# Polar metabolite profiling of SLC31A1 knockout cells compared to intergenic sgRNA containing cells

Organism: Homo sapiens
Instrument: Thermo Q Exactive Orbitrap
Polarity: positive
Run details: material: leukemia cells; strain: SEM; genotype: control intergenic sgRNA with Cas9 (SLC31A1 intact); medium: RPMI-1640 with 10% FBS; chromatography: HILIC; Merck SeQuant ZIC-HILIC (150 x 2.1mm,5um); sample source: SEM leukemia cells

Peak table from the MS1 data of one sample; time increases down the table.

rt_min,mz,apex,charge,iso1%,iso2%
3.39,241.118,4.2e5,-,-,-
3.39,211.140,3.0e5,-,-,-
3.39,244.118,2.4e5,-,-,-
3.41,311.073,2.2e6,1,15,-
3.41,208.108,1.7e6,1,12,-
3.41,193.061,4.7e5,-,-,-
3.41,355.144,3.7e5,-,-,-
3.41,400.243,2.9e5,-,-,-
3.41,160.087,2.2e5,-,-,-
3.42,185.028,7.1e5,-,-,-
3.42,119.090,3.4e5,-,-,-
3.42,326.125,3.1e5,-,-,-
3.42,242.284,2.5e5,-,-,-
3.42,221.103,2.3e5,-,-,-
3.42,223.119,2.2e5,-,-,-
3.44,170.045,1.7e6,-,-,-
3.44,342.134,1.4e6,-,-,-
3.44,185.117,2.9e5,-,-,-
3.44,233.092,2.4e5,-,-,-
3.44,232.118,2.2e5,-,-,-
3.46,190.071,6.9e5,-,-,-
3.46,272.060,6.3e5,-,-,-
3.46,152.034,3.6e5,-,-,-
3.48,119.060,1.3e6,-,-,-
3.48,377.162,1.3e6,1,30,-
3.48,167.089,4.7e5,-,-,-
3.48,167.076,4.5e5,-,-,-
3.48,389.024,2.1e5,-,-,-
3.50,154.074,9.9e5,-,-,-
3.50,263.069,8.7e5,-,-,-
3.50,238.071,6.2e5,-,-,-
3.50,169.061,6.2e5,-,-,-
3.50,288.069,4.0e5,-,-,-
3.50,130.050,3.2e5,-,-,-
3.50,157.043,2.6e5,-,-,-
3.52,73.076,1.2e6,-,-,-
3.52,109.076,1.1e6,-,-,-
3.52,101.071,1.1e6,-,-,-
3.52,98.071,9.4e5,-,-,-
3.52,192.081,9.4e5,-,-,-
